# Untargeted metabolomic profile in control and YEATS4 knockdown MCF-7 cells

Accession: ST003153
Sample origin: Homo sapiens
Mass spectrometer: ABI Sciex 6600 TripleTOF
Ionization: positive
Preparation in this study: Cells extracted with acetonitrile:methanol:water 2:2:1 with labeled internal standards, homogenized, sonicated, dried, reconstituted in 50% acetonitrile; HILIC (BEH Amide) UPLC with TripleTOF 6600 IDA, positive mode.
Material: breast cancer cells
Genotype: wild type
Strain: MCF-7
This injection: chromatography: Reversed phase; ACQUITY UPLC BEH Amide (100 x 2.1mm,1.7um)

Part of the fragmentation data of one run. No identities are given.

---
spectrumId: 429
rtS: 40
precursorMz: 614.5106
mz_array: [85.107, 87.043, 89.060, 91.054, 93.074, 95.090, 99.119, 119.091, 133.090, 177.120, 221.144, 239.159, 315.303, 327.204, 385.287, 415.269, 597.483, 614.507]
intensity_array: [77, 77, 420, 116, 77, 77, 77, 116, 995, 434, 284, 116, 116, 116, 155, 999, 116, 357]

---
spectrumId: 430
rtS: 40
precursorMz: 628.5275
mz_array: [45.034, 71.084, 89.062, 99.121, 131.071, 133.088, 177.116, 197.234, 221.150, 265.171, 285.289, 327.204, 329.318, 415.280, 611.067, 611.494, 614.532, 628.525]
intensity_array: [85, 170, 426, 170, 170, 999, 255, 170, 340, 340, 340, 170, 255, 916, 170, 792, 255, 820]

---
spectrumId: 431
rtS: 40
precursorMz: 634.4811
mz_array: [45.034, 71.088, 87.047, 89.060, 133.090, 165.095, 175.102, 177.118, 209.124, 221.144, 247.217, 265.174, 291.245, 317.262, 335.269, 491.306, 617.451, 634.479]
intensity_array: [81, 126, 141, 634, 922, 105, 152, 558, 149, 157, 174, 109, 504, 89, 208, 239, 999, 961]

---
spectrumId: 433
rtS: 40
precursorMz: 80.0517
mz_array: [50.014, 51.024, 52.022, 53.041, 78.037, 80.052]
intensity_array: [5, 43, 5, 259, 57, 999]

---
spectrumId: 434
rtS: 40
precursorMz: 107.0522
mz_array: [40.019, 50.019, 51.024, 53.040, 55.019, 59.022, 63.024, 68.025, 77.038, 78.052, 78.885, 79.057, 80.051, 81.036, 83.005, 89.042, 91.056, 107.051]
intensity_array: [24, 24, 162, 202, 153, 24, 24, 24, 999, 49, 24, 122, 128, 49, 24, 24, 49, 244]

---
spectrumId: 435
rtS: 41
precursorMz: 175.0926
mz_array: [42.038, 44.049, 50.007, 51.023, 53.038, 55.057, 77.040, 91.057, 103.052, 104.053, 118.072, 130.069, 132.049, 140.055, 146.064, 147.064, 157.081, 158.064]
intensity_array: [19, 38, 19, 19, 38, 19, 77, 38, 58, 200, 58, 520, 999, 58, 38, 38, 77, 147]

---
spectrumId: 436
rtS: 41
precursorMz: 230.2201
mz_array: [41.040, 43.054, 53.041, 55.054, 57.072, 67.059, 69.071, 71.088, 79.056, 83.090, 85.103, 93.073, 95.087, 97.100, 100.077, 107.088, 130.067, 212.116]
intensity_array: [293, 390, 195, 887, 293, 293, 999, 195, 293, 293, 195, 293, 390, 390, 195, 195, 390, 293]

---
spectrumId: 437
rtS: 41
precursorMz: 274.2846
mz_array: [41.039, 43.055, 55.059, 57.072, 67.054, 67.912, 69.075, 70.065, 71.088, 74.066, 74.974, 81.073, 84.044, 85.107, 88.078, 106.090, 256.270, 274.283]
intensity_array: [45, 135, 45, 450, 90, 45, 45, 181, 361, 45, 45, 45, 45, 90, 383, 735, 90, 999]

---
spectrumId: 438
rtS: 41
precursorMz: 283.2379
mz_array: [43.022, 50.043, 55.055, 57.036, 65.046, 67.057, 69.074, 79.055, 83.088, 88.082, 91.060, 93.071, 97.066, 106.090, 109.103, 119.053, 121.099, 135.118]
intensity_array: [42, 42, 126, 210, 84, 126, 210, 84, 84, 84, 168, 126, 84, 126, 84, 999, 84, 84]

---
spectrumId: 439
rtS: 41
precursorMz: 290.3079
mz_array: [41.040, 43.055, 44.051, 57.072, 58.073, 70.066, 71.087, 72.090, 85.101, 86.106, 88.076, 89.082, 90.082, 106.089, 107.093, 108.093, 272.297, 290.305]
intensity_array: [33, 66, 41, 310, 169, 147, 143, 93, 132, 41, 466, 270, 80, 663, 451, 373, 63, 999]

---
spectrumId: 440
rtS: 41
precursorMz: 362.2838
mz_array: [58.029, 67.053, 69.070, 79.056, 81.073, 82.067, 91.058, 93.073, 94.068, 95.090, 105.071, 107.090, 117.069, 119.087, 120.089, 126.132, 169.106, 290.310]
intensity_array: [244, 535, 244, 321, 305, 596, 381, 305, 455, 244, 464, 305, 244, 305, 244, 404, 305, 999]

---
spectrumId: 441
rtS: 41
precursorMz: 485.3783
mz_array: [81.070, 102.094, 112.150, 123.121, 126.131, 127.083, 128.110, 133.104, 184.176, 302.208, 344.276, 362.287, 467.160, 485.377]
intensity_array: [10, 241, 10, 10, 10, 10, 15, 10, 42, 79, 10, 10, 10, 999]

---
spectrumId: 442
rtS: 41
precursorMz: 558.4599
mz_array: [68.036, 98.059, 102.090, 111.091, 132.111, 133.088, 149.056, 151.119, 157.062, 177.123, 182.866, 184.178, 192.143, 209.101, 256.274, 302.196, 485.384, 558.455]
intensity_array: [7, 7, 13, 7, 7, 7, 7, 7, 7, 7, 7, 20, 7, 7, 129, 13, 122, 999]

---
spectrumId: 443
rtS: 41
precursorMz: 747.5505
mz_array: [62.969, 67.059, 135.090, 155.008, 173.034, 176.847, 192.802, 256.270, 283.237, 311.271, 313.277, 339.303, 385.290, 558.458, 711.529, 720.482, 729.530, 747.553]
intensity_array: [42, 42, 42, 42, 42, 42, 42, 168, 84, 725, 84, 372, 84, 999, 84, 84, 126, 555]

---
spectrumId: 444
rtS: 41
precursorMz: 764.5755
mz_array: [138.054, 176.996, 202.249, 263.875, 282.292, 283.242, 289.179, 294.730, 300.082, 308.307, 311.268, 320.321, 337.292, 339.298, 354.304, 575.538, 711.510, 747.576]
intensity_array: [117, 58, 58, 58, 117, 58, 58, 58, 58, 58, 999, 117, 117, 909, 117, 117, 175, 234]

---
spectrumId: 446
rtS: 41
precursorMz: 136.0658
mz_array: [55.031, 65.016, 67.031, 77.019, 82.041, 91.057, 92.026, 94.045, 109.055, 118.069, 119.041, 121.090, 136.067]
intensity_array: [14, 38, 79, 20, 20, 27, 210, 156, 98, 14, 999, 20, 451]

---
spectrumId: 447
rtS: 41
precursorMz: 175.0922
mz_array: [44.051, 51.026, 77.038, 91.056, 92.026, 93.074, 98.026, 103.059, 104.053, 105.035, 118.071, 119.039, 130.069, 131.071, 132.046, 136.062, 157.075, 158.068]
intensity_array: [42, 28, 77, 28, 42, 28, 28, 28, 89, 56, 56, 100, 617, 42, 999, 70, 56, 56]

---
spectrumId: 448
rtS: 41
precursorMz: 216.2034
mz_array: [41.040, 43.054, 55.055, 57.071, 67.054, 69.071, 71.085, 72.082, 79.056, 81.070, 83.087, 86.064, 93.072, 95.089, 97.102, 107.089, 111.084, 121.103]
intensity_array: [164, 218, 999, 232, 191, 698, 73, 80, 173, 246, 554, 113, 295, 238, 312, 208, 113, 147]

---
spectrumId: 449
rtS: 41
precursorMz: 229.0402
mz_array: [55.056, 67.057, 69.071, 79.057, 81.070, 83.086, 93.072, 95.092, 96.098, 97.102, 100.078, 107.090, 121.101, 173.047, 183.028, 201.040, 211.035, 229.038]
intensity_array: [244, 97, 162, 97, 341, 238, 129, 97, 97, 196, 97, 129, 129, 201, 162, 421, 162, 999]

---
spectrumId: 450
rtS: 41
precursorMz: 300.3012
mz_array: [43.058, 44.051, 46.028, 55.019, 56.052, 57.071, 60.049, 67.056, 71.087, 72.046, 79.058, 85.103, 95.090, 254.292, 264.285, 270.290, 282.285, 300.299]
intensity_array: [236, 236, 236, 236, 236, 236, 354, 236, 354, 236, 236, 354, 471, 354, 471, 999, 724, 471]

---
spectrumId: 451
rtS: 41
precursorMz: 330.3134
mz_array: [44.053, 56.050, 57.069, 60.045, 67.055, 72.084, 74.062, 81.072, 83.087, 86.061, 95.089, 98.062, 98.989, 116.073, 252.274, 254.296, 270.288, 282.290]
intensity_array: [31, 31, 31, 185, 31, 52, 999, 42, 31, 52, 31, 42, 31, 31, 31, 42, 42, 90]

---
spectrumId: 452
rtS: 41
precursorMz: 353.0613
mz_array: [60.043, 67.053, 74.066, 79.058, 81.073, 84.091, 93.074, 95.086, 110.066, 121.106, 123.081, 125.104, 133.105, 135.119, 271.088, 273.114, 289.091, 353.062]
intensity_array: [15, 22, 15, 15, 15, 15, 15, 22, 15, 15, 15, 7, 7, 7, 68, 30, 22, 999]

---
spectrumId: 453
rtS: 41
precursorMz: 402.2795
mz_array: [67.054, 74.025, 79.055, 91.057, 93.072, 94.067, 95.089, 107.090, 117.076, 119.097, 121.106, 129.079, 145.106, 147.115, 159.126, 353.057, 384.276, 402.279]
intensity_array: [275, 220, 386, 492, 517, 165, 165, 275, 275, 165, 165, 165, 165, 220, 165, 999, 275, 310]

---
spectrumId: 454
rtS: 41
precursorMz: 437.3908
mz_array: [67.056, 79.058, 81.073, 93.070, 109.111, 121.107, 123.119, 128.018, 136.118, 185.129, 210.196, 276.242, 376.257, 377.272, 384.342, 385.323, 402.349, 403.342]
intensity_array: [226, 226, 339, 226, 226, 226, 339, 226, 226, 226, 226, 226, 339, 999, 339, 565, 452, 339]

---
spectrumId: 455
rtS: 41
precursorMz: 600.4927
mz_array: [87.047, 89.064, 117.074, 119.085, 127.154, 129.008, 129.917, 131.068, 133.095, 153.126, 177.124, 257.256, 313.285, 314.294, 371.242, 415.278, 582.522, 583.469]
intensity_array: [304, 999, 152, 152, 152, 304, 152, 152, 608, 304, 304, 608, 304, 456, 304, 456, 304, 608]

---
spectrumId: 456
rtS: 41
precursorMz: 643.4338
mz_array: [49.021, 70.992, 135.118, 177.122, 180.144, 207.151, 278.133, 334.153, 339.301, 341.294, 352.157, 362.180, 379.177, 518.452, 545.454, 600.521, 614.539, 616.426]
intensity_array: [15, 15, 15, 30, 45, 30, 30, 45, 45, 30, 128, 30, 30, 30, 45, 45, 30, 999]

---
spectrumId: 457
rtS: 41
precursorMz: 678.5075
mz_array: [87.044, 89.062, 127.149, 131.073, 133.090, 165.095, 175.100, 177.116, 221.144, 265.174, 291.245, 309.202, 317.250, 335.267, 535.333, 616.426, 661.485, 678.505]
intensity_array: [117, 240, 46, 88, 407, 44, 62, 214, 116, 80, 338, 69, 42, 86, 94, 90, 643, 999]

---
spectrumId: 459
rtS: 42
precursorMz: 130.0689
mz_array: [41.041, 44.051, 51.025, 53.042, 74.030, 77.040, 79.040, 81.035, 84.084, 95.052, 97.966, 101.049, 102.048, 103.058, 104.032, 105.052, 128.054, 130.071]
intensity_array: [21, 41, 21, 62, 41, 965, 21, 41, 41, 21, 21, 21, 83, 424, 21, 41, 218, 999]

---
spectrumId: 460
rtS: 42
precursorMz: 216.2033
mz_array: [41.040, 43.054, 55.056, 57.070, 67.055, 69.071, 71.088, 79.057, 81.070, 83.087, 86.060, 93.072, 95.088, 97.102, 100.078, 107.089, 109.103, 121.104]
intensity_array: [225, 217, 999, 366, 196, 833, 190, 165, 247, 677, 91, 204, 267, 253, 136, 210, 72, 161]

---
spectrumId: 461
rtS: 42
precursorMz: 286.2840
mz_array: [43.055, 44.050, 55.055, 57.074, 58.067, 69.073, 70.067, 83.087, 86.066, 88.079, 95.089, 97.102, 106.090, 107.090, 121.106, 126.058, 226.263, 286.283]
intensity_array: [172, 172, 541, 172, 172, 511, 259, 431, 259, 431, 345, 345, 995, 259, 259, 259, 259, 999]

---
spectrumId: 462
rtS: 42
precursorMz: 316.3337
mz_array: [43.055, 57.072, 67.057, 69.071, 70.068, 71.089, 81.073, 83.088, 85.104, 86.100, 88.076, 95.088, 97.103, 106.090, 119.090, 121.103, 147.124, 316.332]
intensity_array: [158, 226, 88, 88, 129, 191, 141, 114, 238, 648, 390, 232, 109, 854, 88, 88, 109, 999]

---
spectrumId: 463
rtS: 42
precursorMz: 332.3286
mz_array: [41.041, 43.053, 45.034, 57.071, 70.065, 71.088, 85.104, 86.099, 88.078, 92.055, 93.070, 106.087, 132.108, 150.119, 270.290, 314.313, 316.347, 332.324]
intensity_array: [19, 19, 39, 79, 86, 39, 49, 19, 607, 19, 19, 29, 29, 172, 357, 49, 39, 999]

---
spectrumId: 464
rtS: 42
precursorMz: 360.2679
mz_array: [58.032, 67.056, 72.043, 79.057, 81.069, 82.065, 88.080, 91.057, 93.070, 94.067, 95.088, 96.082, 120.086, 131.092, 142.091, 270.286, 332.324, 360.268]
intensity_array: [193, 145, 96, 96, 193, 96, 96, 349, 145, 145, 145, 145, 193, 145, 145, 241, 999, 241]

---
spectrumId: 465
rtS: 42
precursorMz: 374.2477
mz_array: [69.071, 81.074, 93.077, 95.089, 99.049, 105.072, 108.087, 109.064, 118.071, 119.088, 121.072, 123.125, 129.076, 141.066, 151.081, 175.115, 274.165, 374.251]
intensity_array: [666, 666, 666, 666, 666, 999, 666, 666, 666, 999, 666, 666, 666, 666, 666, 666, 666, 999]

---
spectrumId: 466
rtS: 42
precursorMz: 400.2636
mz_array: [67.059, 91.057, 107.090, 110.066, 111.084, 120.056, 140.073, 142.812, 143.090, 147.124, 187.112, 230.165, 282.089, 318.250, 341.292, 382.116, 382.245, 400.266]
intensity_array: [545, 272, 272, 409, 409, 272, 136, 136, 136, 272, 272, 272, 272, 999, 272, 545, 272, 681]

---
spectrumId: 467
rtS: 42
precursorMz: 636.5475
mz_array: [133.092, 137.098, 138.893, 165.133, 263.257, 290.270, 291.240, 293.254, 309.254, 310.290, 338.282, 340.303, 356.307, 494.414, 562.515, 618.535, 619.465, 636.549]
intensity_array: [73, 73, 73, 147, 220, 293, 147, 147, 220, 220, 367, 147, 147, 147, 147, 293, 147, 999]

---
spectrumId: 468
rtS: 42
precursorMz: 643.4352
mz_array: [180.150, 195.161, 207.159, 245.235, 278.119, 296.141, 311.281, 324.169, 334.159, 339.306, 340.301, 352.165, 362.180, 380.204, 475.380, 545.464, 616.422, 636.535]
intensity_array: [48, 32, 32, 32, 48, 48, 32, 48, 48, 48, 32, 100, 32, 32, 32, 48, 999, 80]

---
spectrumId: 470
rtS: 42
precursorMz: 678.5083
mz_array: [45.033, 71.085, 87.044, 89.062, 131.076, 133.090, 175.102, 177.118, 221.146, 247.219, 255.175, 265.176, 291.238, 335.267, 353.231, 535.342, 661.478, 678.502]
intensity_array: [37, 46, 51, 240, 80, 445, 64, 234, 128, 54, 46, 104, 297, 98, 46, 81, 730, 999]

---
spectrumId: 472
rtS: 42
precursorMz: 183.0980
mz_array: [80.976, 82.066, 83.047, 94.041, 95.079, 98.986, 105.071, 106.099, 108.039, 114.029, 115.057, 123.083, 124.081, 129.076, 142.071, 156.090, 168.072, 183.097]
intensity_array: [38, 13, 13, 13, 13, 80, 13, 13, 13, 13, 187, 13, 25, 25, 50, 38, 38, 999]

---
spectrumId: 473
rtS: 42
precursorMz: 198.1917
mz_array: [44.012, 56.980, 69.077, 70.068, 81.073, 84.047, 85.028, 86.064, 87.055, 92.049, 93.890, 94.067, 95.090, 97.074, 98.966, 100.936, 115.060, 183.097]
intensity_array: [400, 200, 200, 200, 200, 200, 200, 400, 200, 200, 200, 200, 400, 200, 200, 200, 400, 999]

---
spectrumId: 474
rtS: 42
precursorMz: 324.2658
mz_array: [41.038, 57.073, 59.052, 62.061, 67.054, 69.073, 71.088, 79.055, 81.077, 83.086, 95.089, 97.070, 110.057, 113.003, 137.100, 138.094, 173.142, 177.172]
intensity_array: [250, 500, 500, 500, 999, 749, 500, 500, 749, 500, 500, 250, 250, 250, 500, 500, 500, 500]

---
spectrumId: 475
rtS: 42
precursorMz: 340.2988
mz_array: [58.030, 67.056, 69.071, 70.068, 81.073, 83.086, 84.046, 95.089, 123.125, 140.150, 152.147, 168.181, 180.144, 198.155, 208.178, 226.187, 322.282, 340.298]
intensity_array: [261, 168, 283, 971, 659, 229, 135, 321, 168, 900, 168, 420, 263, 415, 751, 999, 265, 330]

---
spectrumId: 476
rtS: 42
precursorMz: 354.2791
mz_array: [69.068, 70.067, 74.025, 79.055, 81.077, 93.069, 95.089, 97.105, 111.085, 121.107, 133.105, 178.129, 198.159, 226.191, 279.121, 308.268, 336.269, 354.278]
intensity_array: [465, 349, 349, 465, 465, 349, 750, 349, 465, 349, 349, 349, 349, 349, 349, 999, 349, 581]

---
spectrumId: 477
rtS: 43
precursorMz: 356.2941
mz_array: [67.055, 74.025, 81.074, 83.085, 93.069, 95.088, 109.104, 121.104, 128.148, 135.119, 156.181, 168.143, 261.034, 262.260, 292.270, 310.285, 320.259, 338.292]
intensity_array: [439, 356, 369, 143, 143, 239, 239, 143, 191, 143, 143, 143, 191, 191, 628, 999, 191, 620]

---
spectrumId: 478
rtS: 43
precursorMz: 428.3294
mz_array: [55.056, 81.078, 85.068, 99.085, 109.108, 121.104, 124.131, 135.126, 139.842, 141.096, 145.101, 146.040, 155.106, 256.281, 263.251, 310.283, 338.287, 393.279]
intensity_array: [400, 400, 400, 400, 400, 400, 400, 200, 200, 200, 200, 200, 400, 400, 599, 999, 599, 400]

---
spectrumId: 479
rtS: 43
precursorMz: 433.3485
mz_array: [69.070, 73.064, 97.067, 107.094, 115.078, 121.104, 147.122, 149.142, 157.105, 159.123, 213.165, 253.204, 271.216, 283.256, 289.227, 301.257, 379.314, 433.344]
intensity_array: [113, 19, 145, 26, 60, 19, 38, 26, 26, 44, 32, 193, 977, 61, 999, 58, 26, 144]

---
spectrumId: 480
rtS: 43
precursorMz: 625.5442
mz_array: [67.059, 69.076, 81.072, 91.058, 93.073, 95.085, 105.075, 109.102, 119.091, 135.118, 203.184, 265.266, 269.236, 271.218, 289.227, 339.298, 433.341, 625.542]
intensity_array: [40, 40, 80, 40, 60, 60, 40, 60, 60, 60, 100, 80, 60, 319, 315, 403, 100, 999]

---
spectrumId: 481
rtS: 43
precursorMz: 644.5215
mz_array: [57.075, 71.088, 85.104, 89.061, 117.091, 133.088, 145.109, 169.205, 177.126, 221.151, 257.261, 301.291, 339.304, 459.297, 617.421, 625.538, 627.501, 644.513]
intensity_array: [86, 86, 129, 663, 86, 587, 86, 86, 215, 129, 129, 129, 129, 345, 999, 427, 233, 522]

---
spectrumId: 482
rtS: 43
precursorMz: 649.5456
mz_array: [55.055, 67.053, 69.071, 79.058, 81.074, 91.053, 93.070, 95.090, 105.074, 107.091, 109.105, 121.104, 265.277, 339.301, 617.424, 627.484, 644.506, 649.543]
intensity_array: [17, 25, 33, 17, 25, 17, 17, 17, 17, 17, 25, 33, 25, 41, 41, 25, 41, 999]

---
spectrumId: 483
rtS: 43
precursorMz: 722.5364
mz_array: [71.088, 87.044, 89.059, 131.073, 133.087, 175.106, 177.116, 209.124, 219.132, 221.144, 247.206, 265.172, 291.245, 335.277, 579.358, 649.550, 705.518, 722.526]
intensity_array: [29, 35, 117, 29, 163, 48, 128, 23, 29, 78, 31, 37, 74, 76, 34, 122, 386, 999]

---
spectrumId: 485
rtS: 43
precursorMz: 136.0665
mz_array: [55.033, 65.014, 67.030, 82.044, 91.060, 92.026, 94.044, 109.055, 119.041, 136.069]
intensity_array: [14, 27, 90, 18, 23, 176, 77, 44, 999, 450]

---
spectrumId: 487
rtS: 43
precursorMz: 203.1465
mz_array: [43.055, 44.050, 57.058, 65.042, 69.074, 77.040, 86.097, 103.054, 104.051, 105.038, 113.033, 115.057, 126.039, 130.069, 132.048, 144.053, 157.083, 158.066]
intensity_array: [65, 215, 17, 17, 62, 25, 866, 33, 41, 33, 207, 25, 46, 604, 999, 56, 92, 68]

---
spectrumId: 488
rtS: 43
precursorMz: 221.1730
mz_array: [44.050, 50.017, 55.055, 56.052, 61.012, 72.082, 74.064, 77.037, 79.057, 86.099, 104.056, 105.074, 107.054, 122.102, 130.067, 132.046, 157.083, 158.070]
intensity_array: [31, 31, 207, 139, 275, 999, 46, 31, 46, 77, 105, 724, 61, 132, 116, 77, 46, 46]

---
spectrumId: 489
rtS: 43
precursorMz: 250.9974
mz_array: [55.055, 56.049, 59.051, 79.052, 81.073, 83.092, 98.986, 105.071, 109.104, 120.084, 130.072, 134.066, 136.078, 146.065, 149.080, 152.076, 196.976, 223.985]
intensity_array: [110, 110, 301, 110, 110, 110, 110, 221, 110, 221, 110, 276, 166, 110, 110, 166, 505, 999]

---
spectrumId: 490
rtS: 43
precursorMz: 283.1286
mz_array: [43.018, 55.055, 57.070, 65.037, 67.053, 69.035, 81.035, 83.051, 85.103, 87.044, 91.056, 93.072, 95.089, 99.082, 111.047, 114.962, 119.052, 137.067]
intensity_array: [26, 26, 26, 38, 26, 83, 64, 51, 26, 26, 145, 90, 38, 26, 64, 26, 999, 38]

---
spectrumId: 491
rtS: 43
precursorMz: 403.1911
mz_array: [52.930, 55.054, 69.033, 69.881, 70.913, 81.036, 87.043, 91.057, 93.074, 105.072, 109.105, 111.057, 119.052, 121.067, 129.056, 161.147, 185.087, 265.117]
intensity_array: [34, 34, 102, 34, 34, 68, 34, 68, 68, 170, 34, 34, 999, 136, 68, 68, 102, 68]

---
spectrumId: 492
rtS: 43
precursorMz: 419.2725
mz_array: [43.055, 55.054, 57.071, 69.075, 71.087, 81.072, 83.091, 85.105, 95.090, 97.105, 98.991, 109.102, 119.053, 147.119, 149.027, 155.014, 199.189, 265.261]
intensity_array: [132, 198, 330, 132, 607, 132, 132, 385, 264, 132, 198, 198, 330, 198, 330, 999, 264, 330]

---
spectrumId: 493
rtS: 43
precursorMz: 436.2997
mz_array: [83.085, 88.075, 93.074, 95.088, 97.105, 98.990, 109.105, 111.125, 119.055, 120.927, 123.123, 124.114, 135.123, 149.027, 154.042, 155.015, 265.263, 376.282]
intensity_array: [154, 154, 77, 154, 77, 77, 231, 154, 77, 77, 77, 77, 154, 231, 154, 999, 718, 793]

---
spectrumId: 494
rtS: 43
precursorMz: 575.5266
mz_array: [57.071, 67.056, 69.070, 81.070, 83.085, 95.090, 97.105, 109.104, 111.119, 121.100, 123.122, 135.121, 149.135, 151.148, 219.222, 237.229, 265.261, 575.529]
intensity_array: [17, 35, 33, 27, 39, 31, 17, 37, 21, 56, 17, 47, 27, 17, 21, 53, 75, 999]

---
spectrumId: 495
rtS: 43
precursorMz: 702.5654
mz_array: [45.034, 69.070, 81.068, 83.091, 89.059, 95.086, 133.088, 177.120, 221.146, 237.237, 265.266, 309.192, 315.296, 339.306, 503.323, 575.522, 685.545, 702.572]
intensity_array: [37, 37, 37, 37, 37, 37, 130, 74, 55, 37, 55, 37, 37, 37, 182, 999, 92, 274]
